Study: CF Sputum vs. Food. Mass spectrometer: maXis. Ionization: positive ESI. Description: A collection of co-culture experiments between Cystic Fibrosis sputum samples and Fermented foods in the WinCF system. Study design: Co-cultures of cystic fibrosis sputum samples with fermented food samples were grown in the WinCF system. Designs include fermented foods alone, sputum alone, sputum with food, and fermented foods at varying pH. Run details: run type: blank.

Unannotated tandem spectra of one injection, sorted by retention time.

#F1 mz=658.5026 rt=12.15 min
M/Z|Relative
166.093|0.050
179.073|0.065
189.053|0.096
207.064|0.188
225.076|1.000
226.075|0.164
243.085|0.082
288.118|0.044
337.202|0.053
356.211|0.064
489.318|0.146
490.319|0.055
546.378|0.156
547.372|0.062
549.339|0.103
601.444|0.174
602.434|0.058
658.500|0.507

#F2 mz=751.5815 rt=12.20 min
M/Z|Relative
111.142|0.072
141.120|0.083
184.073|0.257
256.131|0.114
274.145|0.121
284.127|0.104
320.149|1.000
321.149|0.132
322.148|0.075
338.160|0.184
363.292|0.107
606.557|0.284
607.549|0.075
607.561|0.086
688.500|0.080
709.396|0.080
748.531|0.090
749.532|0.094

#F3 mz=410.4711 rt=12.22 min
M/Z|Relative
81.072|0.098
97.103|0.149
99.114|0.098
112.108|0.098
124.090|0.132
127.132|0.098
149.018|0.096
158.151|0.189
182.192|0.101
186.220|0.214
214.255|0.273
242.245|0.159
267.191|0.101
309.357|0.094
312.143|0.096
366.238|0.099
408.234|0.116
410.470|1.000

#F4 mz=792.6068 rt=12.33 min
M/Z|Relative
111.111|0.148
124.999|0.271
130.160|0.140
146.988|0.127
164.012|0.157
184.073|1.000
186.072|0.115
227.196|0.163
323.308|0.119
325.209|0.136
348.226|0.131
462.304|0.113
592.447|0.113
605.547|0.326
606.550|0.119
736.542|0.138
789.613|0.196
790.534|0.196

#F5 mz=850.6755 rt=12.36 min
M/Z|Relative
101.075|0.119
184.073|0.233
185.075|0.117
227.199|0.126
257.128|0.091
282.281|0.085
284.007|0.087
290.123|0.107
311.274|0.089
337.201|0.093
417.265|0.100
444.343|0.087
487.281|0.109
507.379|0.111
593.420|0.089
847.619|0.100
848.538|0.126
850.668|1.000

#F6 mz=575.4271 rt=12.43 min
M/Z|Relative
127.151|0.076
183.055|0.071
227.199|0.071
231.138|0.066
238.092|0.079
245.189|0.065
254.245|0.081
268.294|0.066
301.139|0.065
334.301|0.065
351.177|0.087
463.302|0.324
464.305|0.115
492.507|0.072
531.786|0.066
572.591|0.066
573.561|0.097
575.428|1.000

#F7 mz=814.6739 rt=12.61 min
M/Z|Relative
184.073|1.000
185.076|0.165
207.998|0.117
253.266|0.130
264.267|0.273
282.280|0.133
553.842|0.111
604.601|0.124
605.615|0.113
616.598|0.329
617.600|0.237
629.541|0.095
634.609|0.307
635.614|0.172
796.659|0.246
797.670|0.132
812.608|0.099
814.676|0.099

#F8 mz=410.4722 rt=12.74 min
M/Z|Relative
94.062|0.077
107.067|0.091
109.098|0.078
121.101|0.093
132.102|0.082
154.126|0.086
175.144|0.086
184.073|0.107
214.250|0.079
240.265|0.077
242.281|0.079
264.265|0.100
268.226|0.075
296.996|0.073
345.323|0.074
368.132|0.077
378.324|0.079
410.473|1.000

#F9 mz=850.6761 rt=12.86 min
M/Z|Relative
124.995|0.106
132.093|0.107
146.977|0.134
164.012|0.147
184.073|0.168
220.162|0.091
227.199|0.113
239.093|0.081
311.284|0.088
345.286|0.088
366.155|0.084
369.212|0.116
749.412|0.088
808.904|0.102
846.612|0.107
847.701|0.100
849.038|0.093
850.673|1.000

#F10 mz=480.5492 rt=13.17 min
M/Z|Relative
101.071|0.122
111.149|0.098
118.085|0.099
136.063|0.114
162.141|0.101
195.102|0.155
203.025|0.133
207.101|0.098
230.262|0.101
248.183|0.099
256.301|0.180
292.124|0.112
301.138|0.103
339.290|0.153
371.802|0.103
401.957|0.122
444.230|0.101
480.551|1.000

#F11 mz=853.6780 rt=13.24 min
M/Z|Relative
161.101|0.102
165.165|0.098
184.073|1.000
185.081|0.102
204.086|0.213
307.045|0.107
424.058|0.116
573.029|0.092
577.519|0.164
578.531|0.132
579.536|0.147
671.622|0.111
722.864|0.101
782.564|0.102
850.541|0.092
850.671|0.167
851.665|0.161
851.684|0.176

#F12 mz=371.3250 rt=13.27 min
M/Z|Relative
88.073|0.117
124.083|0.117
207.123|0.229
229.124|0.107
230.145|0.221
231.024|0.121
231.135|0.109
236.207|0.130
268.263|1.000
269.270|0.111
272.152|0.162
305.254|0.107
313.176|0.170
314.168|0.227
324.327|0.292
325.339|0.156
369.324|0.134
369.385|0.148
